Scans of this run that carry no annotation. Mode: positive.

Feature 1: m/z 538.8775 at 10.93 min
m/z & intensity \\
203.052 & 100 \\
204.057 & 9 \\
205.061 & 4 \\
282.278 & 11 \\
299.309 & 4 \\
318.795 & 3 \\
336.804 & 6 \\
363.786 & 5 \\
381.800 & 5 \\
426.795 & 6 \\
444.805 & 3 \\
536.615 & 14 \\

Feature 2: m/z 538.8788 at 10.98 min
m/z & intensity \\
203.052 & 100 \\
204.057 & 10 \\
281.296 & 3 \\
282.279 & 13 \\
283.280 & 3 \\
299.305 & 5 \\
318.791 & 7 \\
336.800 & 7 \\
337.805 & 3 \\
381.798 & 6 \\
408.783 & 5 \\
426.795 & 8 \\
471.799 & 4 \\
494.529 & 8 \\
495.544 & 4 \\
536.616 & 22 \\

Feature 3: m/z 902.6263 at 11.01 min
m/z & intensity \\
87.044 & 3 \\
157.103 & 3 \\
157.121 & 4 \\
186.121 & 3 \\
190.904 & 5 \\
203.048 & 4 \\
215.145 & 4 \\
337.105 & 4 \\
365.107 & 3 \\
389.248 & 3 \\
505.333 & 5 \\
563.383 & 4 \\
621.421 & 3 \\
679.461 & 4 \\
737.502 & 3 \\
902.622 & 100 \\

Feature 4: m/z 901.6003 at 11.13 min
m/z & intensity \\
99.080 & 2 \\
200.123 & 5 \\
203.051 & 3 \\
258.169 & 2 \\
337.105 & 2 \\
365.109 & 2 \\
417.245 & 4 \\
475.288 & 5 \\
533.326 & 5 \\
591.376 & 3 \\
592.375 & 3 \\
649.407 & 3 \\
707.455 & 3 \\
708.458 & 3 \\
765.498 & 3 \\
823.542 & 3 \\
881.584 & 2 \\
882.588 & 3 \\
899.119 & 3 \\
899.615 & 4 \\
901.598 & 100 \\

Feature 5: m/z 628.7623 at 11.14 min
m/z & intensity \\
203.048 & 7 \\
365.104 & 11 \\
447.293 & 7 \\
467.304 & 5 \\
563.380 & 5 \\
628.757 & 100 \\

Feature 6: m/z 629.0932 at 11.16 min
m/z & intensity \\
117.089 & 4 \\
203.054 & 3 \\
365.106 & 12 \\
409.272 & 6 \\
447.302 & 3 \\
467.306 & 5 \\
629.093 & 100 \\

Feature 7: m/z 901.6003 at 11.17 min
m/z & intensity \\
87.043 & 5 \\
203.053 & 4 \\
337.105 & 5 \\
365.106 & 6 \\
417.244 & 5 \\
475.292 & 5 \\
533.328 & 4 \\
649.410 & 5 \\
765.505 & 4 \\
766.508 & 4 \\
899.115 & 4 \\
901.598 & 100 \\

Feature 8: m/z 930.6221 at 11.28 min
m/z & intensity \\
87.042 & 4 \\
99.082 & 3 \\
157.102 & 2 \\
175.134 & 3 \\
190.903 & 3 \\
203.053 & 2 \\
365.108 & 5 \\
417.244 & 2 \\
475.284 & 4 \\
533.330 & 2 \\
591.382 & 4 \\
592.372 & 3 \\
649.409 & 5 \\
707.446 & 3 \\
708.455 & 2 \\
765.487 & 4 \\
766.505 & 4 \\
824.540 & 4 \\
928.155 & 5 \\
928.648 & 3 \\
930.617 & 100 \\

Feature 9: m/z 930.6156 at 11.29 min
m/z & intensity \\
87.045 & 3 \\
99.081 & 5 \\
115.078 & 3 \\
117.091 & 2 \\
157.120 & 3 \\
200.122 & 3 \\
203.055 & 2 \\
284.815 & 2 \\
365.102 & 4 \\
416.769 & 2 \\
417.243 & 3 \\
475.282 & 2 \\
533.332 & 2 \\
591.374 & 4 \\
592.385 & 2 \\
649.421 & 5 \\
707.449 & 3 \\
765.492 & 5 \\
766.511 & 2 \\
823.541 & 2 \\
928.632 & 3 \\
930.615 & 100 \\

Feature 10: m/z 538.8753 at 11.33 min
m/z & intensity \\
132.983 & 5 \\
203.052 & 100 \\
204.055 & 7 \\
282.278 & 7 \\
336.802 & 6 \\
381.795 & 6 \\
426.801 & 5 \\
535.324 & 3 \\
536.613 & 24 \\

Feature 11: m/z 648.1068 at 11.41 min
m/z & intensity \\
132.984 & 3 \\
203.050 & 4 \\
337.106 & 25 \\
338.108 & 6 \\
365.112 & 5 \\
380.246 & 3 \\
409.273 & 4 \\
438.287 & 3 \\
447.290 & 3 \\
448.289 & 3 \\
467.306 & 3 \\
563.385 & 3 \\
621.413 & 3 \\
648.104 & 100 \\

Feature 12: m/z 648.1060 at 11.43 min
m/z & intensity \\
135.003 & 3 \\
203.050 & 4 \\
284.823 & 2 \\
337.105 & 25 \\
338.105 & 4 \\
365.106 & 4 \\
438.282 & 5 \\
438.793 & 2 \\
447.294 & 5 \\
467.323 & 3 \\
505.332 & 3 \\
563.377 & 3 \\
621.420 & 3 \\
632.083 & 2 \\
648.105 & 100 \\

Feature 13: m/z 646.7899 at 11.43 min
m/z & intensity \\
175.132 & 18 \\
186.125 & 17 \\
203.051 & 35 \\
337.106 & 100 \\
365.099 & 18 \\
409.258 & 17 \\
438.287 & 22 \\
447.292 & 35 \\
496.327 & 18 \\
563.377 & 21 \\
621.408 & 20 \\

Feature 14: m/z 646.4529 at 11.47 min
m/z & intensity \\
117.090 & 29 \\
132.986 & 27 \\
158.963 & 28 \\
175.133 & 47 \\
337.102 & 100 \\
365.107 & 31 \\
385.245 & 25 \\
389.243 & 24 \\
409.265 & 32 \\
409.768 & 28 \\
429.284 & 24 \\
438.291 & 33 \\
447.294 & 53 \\
467.310 & 53 \\
475.290 & 32 \\
505.331 & 32 \\
554.375 & 24 \\
555.371 & 25 \\
632.090 & 52 \\

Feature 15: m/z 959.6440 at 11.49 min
m/z & intensity \\
87.045 & 4 \\
117.088 & 4 \\
157.123 & 4 \\
365.107 & 3 \\
417.242 & 4 \\
475.298 & 3 \\
591.369 & 5 \\
592.372 & 3 \\
621.407 & 3 \\
649.413 & 5 \\
707.446 & 5 \\
765.494 & 5 \\
766.504 & 3 \\
823.553 & 3 \\
939.620 & 5 \\
957.154 & 8 \\
957.669 & 4 \\
959.640 & 100 \\

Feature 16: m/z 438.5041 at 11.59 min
m/z & intensity \\
203.052 & 13 \\
438.503 & 100 \\

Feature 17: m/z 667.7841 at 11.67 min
m/z & intensity \\
135.002 & 8 \\
179.028 & 3 \\
313.200 & 3 \\
351.218 & 4 \\
365.102 & 7 \\
365.219 & 3 \\
390.257 & 3 \\
394.247 & 3 \\
438.289 & 7 \\
447.289 & 4 \\
452.290 & 6 \\
452.791 & 6 \\
475.289 & 4 \\
481.305 & 4 \\
505.336 & 4 \\
563.375 & 4 \\
649.417 & 4 \\
651.443 & 4 \\
651.778 & 9 \\
667.786 & 100 \\

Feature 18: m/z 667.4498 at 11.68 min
m/z & intensity \\
90.977 & 3 \\
157.103 & 2 \\
203.056 & 4 \\
365.104 & 4 \\
380.240 & 3 \\
438.278 & 3 \\
533.341 & 3 \\
651.430 & 5 \\
651.776 & 3 \\
667.450 & 100 \\

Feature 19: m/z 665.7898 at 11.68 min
m/z & intensity \\
132.986 & 56 \\
158.962 & 67 \\
203.052 & 77 \\
351.222 & 45 \\
389.250 & 45 \\
447.287 & 55 \\
467.310 & 57 \\
481.307 & 54 \\
496.330 & 55 \\
496.838 & 44 \\
505.344 & 52 \\
651.426 & 100 \\
651.771 & 77 \\
652.096 & 45 \\

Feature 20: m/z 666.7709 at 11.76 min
m/z & intensity \\
80.949 & 7 \\
132.986 & 8 \\
135.003 & 9 \\
175.128 & 8 \\
203.053 & 12 \\
351.221 & 8 \\
365.102 & 18 \\
389.252 & 9 \\
409.257 & 8 \\
467.310 & 16 \\
475.275 & 9 \\
505.333 & 7 \\
525.343 & 6 \\
563.376 & 9 \\
621.415 & 7 \\
666.768 & 100 \\

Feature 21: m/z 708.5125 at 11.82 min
m/z & intensity \\
190.902 & 4 \\
203.053 & 10 \\
365.104 & 3 \\
439.204 & 9 \\
440.210 & 3 \\
495.264 & 63 \\
496.269 & 16 \\
497.275 & 3 \\
551.225 & 2 \\
551.329 & 85 \\
552.333 & 35 \\
553.333 & 7 \\
607.390 & 100 \\
608.394 & 44 \\
609.402 & 11 \\
663.317 & 3 \\
663.454 & 81 \\
664.458 & 46 \\
665.462 & 8 \\
705.472 & 3 \\
706.132 & 3 \\
708.506 & 2 \\

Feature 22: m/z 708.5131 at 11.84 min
m/z & intensity \\
158.966 & 3 \\
190.903 & 5 \\
203.052 & 14 \\
337.104 & 5 \\
439.198 & 10 \\
440.204 & 4 \\
495.190 & 3 \\
495.264 & 80 \\
496.268 & 19 \\
497.265 & 5 \\
551.329 & 84 \\
552.336 & 28 \\
553.336 & 5 \\
607.391 & 100 \\
608.393 & 40 \\
609.397 & 9 \\
663.453 & 72 \\
664.456 & 32 \\
665.459 & 8 \\
705.810 & 4 \\

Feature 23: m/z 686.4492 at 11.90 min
m/z & intensity \\
135.001 & 5 \\
203.048 & 4 \\
423.263 & 3 \\
467.309 & 3 \\
475.286 & 7 \\
481.812 & 4 \\
510.325 & 4 \\
670.781 & 5 \\
671.127 & 3 \\
686.452 & 100 \\

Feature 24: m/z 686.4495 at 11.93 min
m/z & intensity \\
365.107 & 4 \\
417.240 & 3 \\
423.267 & 3 \\
447.301 & 3 \\
452.287 & 4 \\
481.310 & 4 \\
533.329 & 4 \\
563.378 & 3 \\
568.869 & 3 \\
670.784 & 6 \\
671.125 & 3 \\
671.442 & 4 \\
686.451 & 100 \\

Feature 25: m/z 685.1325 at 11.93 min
m/z & intensity \\
132.988 & 46 \\
134.999 & 64 \\
337.099 & 57 \\
365.108 & 84 \\
423.254 & 56 \\
510.334 & 52 \\
670.787 & 100 \\
671.108 & 61 \\

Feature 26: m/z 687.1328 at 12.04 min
m/z & intensity \\
135.003 & 2 \\
203.051 & 4 \\
322.203 & 2 \\
351.222 & 2 \\
389.248 & 2 \\
409.263 & 4 \\
423.266 & 3 \\
429.272 & 2 \\
438.294 & 4 \\
447.285 & 3 \\
525.350 & 2 \\
563.369 & 3 \\
621.416 & 3 \\
671.123 & 3 \\
679.462 & 2 \\
685.437 & 11 \\
687.136 & 100 \\

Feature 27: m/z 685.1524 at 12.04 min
m/z & intensity \\
203.053 & 95 \\
337.106 & 51 \\
389.244 & 45 \\
423.270 & 51 \\
438.792 & 57 \\
447.286 & 44 \\
496.831 & 56 \\
563.383 & 44 \\
683.438 & 100 \\

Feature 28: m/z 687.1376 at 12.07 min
m/z & intensity \\
135.002 & 6 \\
203.049 & 3 \\
270.977 & 3 \\
351.223 & 2 \\
380.242 & 4 \\
389.247 & 3 \\
409.271 & 2 \\
438.289 & 3 \\
447.296 & 3 \\
467.304 & 4 \\
505.337 & 2 \\
554.375 & 3 \\
554.869 & 3 \\
679.453 & 3 \\
684.701 & 4 \\
685.431 & 15 \\
685.572 & 3 \\
687.136 & 100 \\

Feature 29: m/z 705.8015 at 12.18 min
m/z & intensity \\
90.977 & 5 \\
158.961 & 4 \\
203.053 & 13 \\
365.101 & 5 \\
365.136 & 4 \\
423.265 & 4 \\
452.284 & 8 \\
452.797 & 4 \\
481.309 & 4 \\
481.812 & 4 \\
539.346 & 4 \\
568.871 & 4 \\
649.404 & 4 \\
690.133 & 6 \\
690.802 & 4 \\
705.798 & 100 \\

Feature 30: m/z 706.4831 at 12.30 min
m/z & intensity \\
134.998 & 4 \\
158.962 & 5 \\
203.050 & 7 \\
226.953 & 4 \\
351.229 & 4 \\
365.111 & 5 \\
365.135 & 6 \\
409.272 & 4 \\
467.307 & 5 \\
690.124 & 6 \\
706.483 & 100 \\

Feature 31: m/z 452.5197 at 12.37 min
m/z & intensity \\
132.984 & 5 \\
184.979 & 4 \\
203.049 & 5 \\
452.518 & 100 \\

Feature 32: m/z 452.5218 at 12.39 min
m/z & intensity \\
135.002 & 10 \\
452.517 & 100 \\

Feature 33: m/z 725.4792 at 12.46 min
m/z & intensity \\
337.099 & 8 \\
417.242 & 7 \\
510.328 & 7 \\
591.359 & 7 \\
626.407 & 7 \\
685.437 & 17 \\
686.444 & 10 \\
709.812 & 12 \\
710.462 & 8 \\
725.483 & 100 \\

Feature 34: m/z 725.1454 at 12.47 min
m/z & intensity \\
423.272 & 7 \\
510.331 & 5 \\
510.825 & 4 \\
685.437 & 8 \\
686.446 & 4 \\
706.148 & 6 \\
709.468 & 7 \\
709.806 & 4 \\
710.147 & 5 \\
725.148 & 100 \\

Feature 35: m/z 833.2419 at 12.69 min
m/z & intensity \\
149.044 & 15 \\
167.055 & 16 \\
221.084 & 14 \\
225.043 & 17 \\
239.094 & 41 \\
240.095 & 10 \\
281.052 & 11 \\
285.008 & 12 \\
295.102 & 7 \\
299.062 & 55 \\
300.061 & 18 \\
301.061 & 8 \\
355.071 & 100 \\
356.069 & 37 \\
357.066 & 24 \\
358.070 & 9 \\
359.030 & 26 \\
360.031 & 9 \\
415.037 & 21 \\
429.090 & 16 \\
431.085 & 7 \\
503.104 & 11 \\

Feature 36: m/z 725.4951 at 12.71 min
m/z & intensity \\
117.088 & 5 \\
496.330 & 5 \\
685.436 & 6 \\
725.495 & 100 \\

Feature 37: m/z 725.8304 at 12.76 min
m/z & intensity \\
331.208 & 4 \\
380.255 & 5 \\
525.334 & 4 \\
554.371 & 5 \\
685.440 & 4 \\
725.833 & 100 \\

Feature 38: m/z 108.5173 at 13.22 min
m/z & intensity \\
57.937 & 78 \\
87.003 & 29 \\
88.003 & 35 \\
90.947 & 58 \\
92.947 & 32 \\
96.007 & 27 \\
97.010 & 77 \\
99.948 & 100 \\
101.948 & 60 \\
102.955 & 51 \\
106.015 & 42 \\

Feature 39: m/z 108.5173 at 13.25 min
m/z & intensity \\
57.938 & 53 \\
72.937 & 27 \\
74.938 & 30 \\
87.002 & 42 \\
90.946 & 55 \\
97.010 & 68 \\
99.948 & 100 \\
101.948 & 83 \\
106.015 & 49 \\

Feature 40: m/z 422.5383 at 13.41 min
m/z & intensity \\
131.000 & 100 \\
149.013 & 63 \\
167.020 & 42 \\
252.913 & 27 \\
277.956 & 28 \\
287.945 & 23 \\

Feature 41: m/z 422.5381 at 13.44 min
m/z & intensity \\
98.976 & 28 \\
131.001 & 78 \\
149.010 & 100 \\
167.020 & 27 \\
228.907 & 23 \\
302.930 & 21 \\

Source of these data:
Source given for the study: food metagenome
MS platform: maXis
Run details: setting: liquid; material: Balsamic_vinegar; food category: food_source_plant; method: C18 reverse phase UHPLC, ESI positive, Bruker maXis impact HD; extract: ethanol-water (9:1)
Study: GFOP - Food - Beverage - Data set 1
